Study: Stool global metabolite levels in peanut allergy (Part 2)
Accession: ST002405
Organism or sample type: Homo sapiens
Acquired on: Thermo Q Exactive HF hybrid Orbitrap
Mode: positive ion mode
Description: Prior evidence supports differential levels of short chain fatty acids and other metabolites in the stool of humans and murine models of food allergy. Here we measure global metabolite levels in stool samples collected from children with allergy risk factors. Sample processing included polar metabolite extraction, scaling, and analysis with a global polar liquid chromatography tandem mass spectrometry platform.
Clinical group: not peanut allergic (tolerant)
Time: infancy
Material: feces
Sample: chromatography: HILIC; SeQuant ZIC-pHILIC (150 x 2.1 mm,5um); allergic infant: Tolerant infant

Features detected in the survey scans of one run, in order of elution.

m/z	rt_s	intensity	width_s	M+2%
245.0580	372	1.0e5	18	-
406.2095	372	9.8e4	15	-
226.0695	372	8.9e4	21	-
461.2086	374	1.6e5	9	-
266.1598	374	1.3e5	24	-
112.0512	374	1.2e5	6	-
190.1275	374	9.1e4	17	-
205.1013	375	1.4e5	20	-
160.1338	376	2.2e5	23	-
203.1027	376	1.2e5	21	-
202.2281	376	9.7e4	12	-
175.1081	376	9.0e4	40	-
220.1778	377	3.1e5	23	-
220.0605	377	2.1e5	28	-
345.1132	377	1.7e5	12	-
307.0906	377	9.8e4	25	-
129.0548	377	9.1e4	11	-
182.0817	379	5.3e5	23	-
260.1595	379	3.6e5	26	-
260.1614	379	3.6e5	34	-
276.1795	379	3.6e5	28	-
190.1077	379	3.1e5	5	-
144.0661	379	2.5e5	16	-
266.1222	379	2.4e5	20	-
231.1119	379	2.1e5	22	-
247.1121	379	1.7e5	23	-
214.0917	379	1.6e5	15	-
270.0963	379	1.4e5	17	-
137.0654	379	1.3e5	9	-
151.0620	379	1.3e5	10	-
258.1179	379	1.0e5	21	-
226.0718	379	9.6e4	15	-
177.0952	379	9.3e4	21	-
256.1166	379	8.9e4	25	-
223.1075	379	8.7e4	26	-
230.1025	380	6.3e5	13	-
202.1078	380	4.1e5	26	-
206.1026	380	3.4e5	32	-
266.1245	380	3.0e5	21	-
124.0396	380	2.5e5	8	-
461.2109	380	2.2e5	12	-
243.1024	380	2.2e5	24	-
213.1059	380	2.1e5	20	-
156.0660	380	1.9e5	21	-
265.6510	380	1.8e5	13	-
705.2369	380	1.5e5	35	-
351.1780	380	1.4e5	18	-
131.0642	380	1.3e5	18	-
158.1178	380	1.2e5	8	-
248.0745	380	1.1e5	13	-
443.1153	380	1.0e5	17	-
225.1228	380	9.4e4	31	-
224.1856	380	9.0e4	13	-
265.1497	382	5.8e5	26	-
381.2248	382	2.0e5	12	-
199.1076	382	1.1e5	28	-
105.0429	382	1.1e5	14	-
180.1598	382	8.9e4	42	-
246.1457	383	1.7e5	15	-
247.1099	383	1.2e5	29	-
351.1743	383	1.2e5	29	-
270.0934	383	1.1e5	20	-
259.1277	383	1.1e5	12	-
230.0482	384	3.9e5	15	-
222.1233	384	2.9e5	21	-
231.1138	384	2.1e5	24	-
381.2213	384	1.7e5	19	-
248.1139	384	1.5e5	23	-
184.0975	384	1.5e5	17	-
215.1038	384	1.3e5	7	-
163.0622	384	1.2e5	15	-
191.0821	384	1.2e5	24	-
86.0971	384	1.0e5	29	-
241.1170	384	9.5e4	36	-
164.0921	384	9.5e4	13	-
116.1074	386	4.7e5	23	-
230.1030	386	4.6e5	9	-
190.1075	386	2.7e5	10	-
220.1759	386	2.4e5	18	-
395.2005	386	2.4e5	20	-
172.0607	386	2.2e5	15	-
162.1492	386	2.0e5	8	-
139.0182	386	2.0e5	12	-
211.0722	386	2.0e5	8	-
290.1218	386	1.9e5	21	-
246.1438	386	1.6e5	24	-
202.1809	386	1.4e5	12	-
142.0616	386	1.4e5	11	-
164.1170	386	1.4e5	20	-
226.1274	386	1.4e5	15	-
204.1236	386	1.3e5	21	-
190.0717	386	1.2e5	7	-
126.0554	386	1.1e5	30	-
188.0546	386	1.1e5	6	-
130.0867	386	1.1e5	15	-
164.0742	386	1.1e5	15	-
199.1083	386	8.8e4	6	-
171.1495	387	6.8e5	27	-
302.1948	387	5.0e5	22	-
328.1375	387	3.7e5	27	-
230.0490	387	3.7e5	9	-
328.1403	387	3.7e5	16	-
346.2239	387	3.6e5	20	-
271.0911	387	2.6e5	16	-
227.1033	387	2.3e5	15	-
255.1439	387	2.0e5	6	-
158.1180	387	2.0e5	9	-
152.1286	387	1.8e5	39	-
211.0706	387	1.8e5	14	-
200.0923	387	1.8e5	15	-
395.2043	387	1.7e5	16	-
129.0552	387	1.7e5	13	-
90.0920	387	1.6e5	15	-
275.1112	387	1.3e5	11	-
226.2285	387	1.3e5	8	-
260.0906	387	1.3e5	16	-
87.0560	387	1.2e5	12	-
275.1086	387	1.0e5	11	-
110.0717	387	1.0e5	11	-
233.1130	387	9.7e4	18	-
505.2978	387	9.5e4	18	-
167.0816	387	9.2e4	7	-
403.0966	387	9.1e4	4	-
90.0556	388	5.2e5	19	-
366.1104	388	5.1e5	18	-
167.0696	388	4.2e5	18	-
302.1975	388	4.0e5	26	-
124.0398	388	3.6e5	10	-
454.1620	388	2.8e5	20	-
146.9808	388	2.6e5	29	-
454.1669	388	2.0e5	20	-
216.1421	388	1.8e5	18	-
148.0972	388	1.7e5	13	-
260.0928	388	1.6e5	12	-
290.1246	388	1.5e5	23	-
253.1494	388	1.4e5	34	-
162.0745	388	1.4e5	13	-
270.1536	388	1.2e5	15	-
230.1390	388	1.2e5	6	-
147.0655	388	1.1e5	17	-
264.0969	388	1.0e5	9	-
281.1122	388	9.1e4	8	-
433.2349	390	5.4e5	24	-
346.2207	390	5.2e5	18	-
112.0397	390	5.1e5	11	-
366.1135	390	3.6e5	12	-
275.1725	390	2.3e5	9	-
275.1699	390	2.1e5	8	-
163.1334	390	2.0e5	16	-
253.0920	390	1.9e5	17	-
126.0555	390	1.7e5	16	-
255.1460	390	1.6e5	12	-
111.0558	390	1.5e5	13	-
168.0658	390	1.3e5	8	-
293.1117	390	1.2e5	12	-
146.0489	390	1.1e5	15	-
100.1127	390	1.0e5	49	-
185.0924	390	9.8e4	10	-
260.1503	392	1.4e5	6	-
253.1515	392	1.3e5	23	-
366.1503	393	4.2e5	16	-
96.0450	393	3.9e5	17	-
344.2049	393	3.6e5	29	-
114.0504	393	3.4e5	20	-
114.1094	393	1.8e5	8	-
321.1069	393	1.7e5	15	-
303.2001	393	1.5e5	9	-
114.0522	395	5.2e5	17	-
366.1540	395	3.3e5	11	-
74.0722	395	2.0e5	17	-
86.3653	395	1.5e5	11	-
165.0763	395	1.1e5	12	-
116.0670	396	3.6e5	6	-
114.3339	396	3.1e5	10	-
280.1268	396	2.6e5	15	-
114.4473	396	2.2e5	11	-
77.9430	396	1.9e5	14	-
397.1529	396	1.1e5	19	-
383.0048	398	6.2e5	17	-
171.0769	398	5.3e5	12	-
113.8002	398	4.4e5	20	-
95.0609	398	3.5e5	11	-
192.1045	398	3.3e5	15	-
166.1110	398	3.1e5	20	-
125.1078	398	2.4e5	9	-
185.1097	398	2.4e5	6	-
376.1777	398	1.8e5	24	-
156.1023	398	9.4e4	23	-
229.1303	399	4.5e5	9	-
227.9396	399	2.3e5	7	-
300.3446	399	2.1e5	12	-
114.0808	401	5.9e5	16	-
383.0088	401	5.9e5	16	-
114.3557	401	5.8e5	24	-
167.0698	401	4.5e5	9	-
114.3340	401	3.2e5	15	-
416.2106	401	2.7e5	11	-
166.0330	401	2.7e5	20	-
182.1028	401	2.5e5	20	-
344.2082	401	2.4e5	24	-
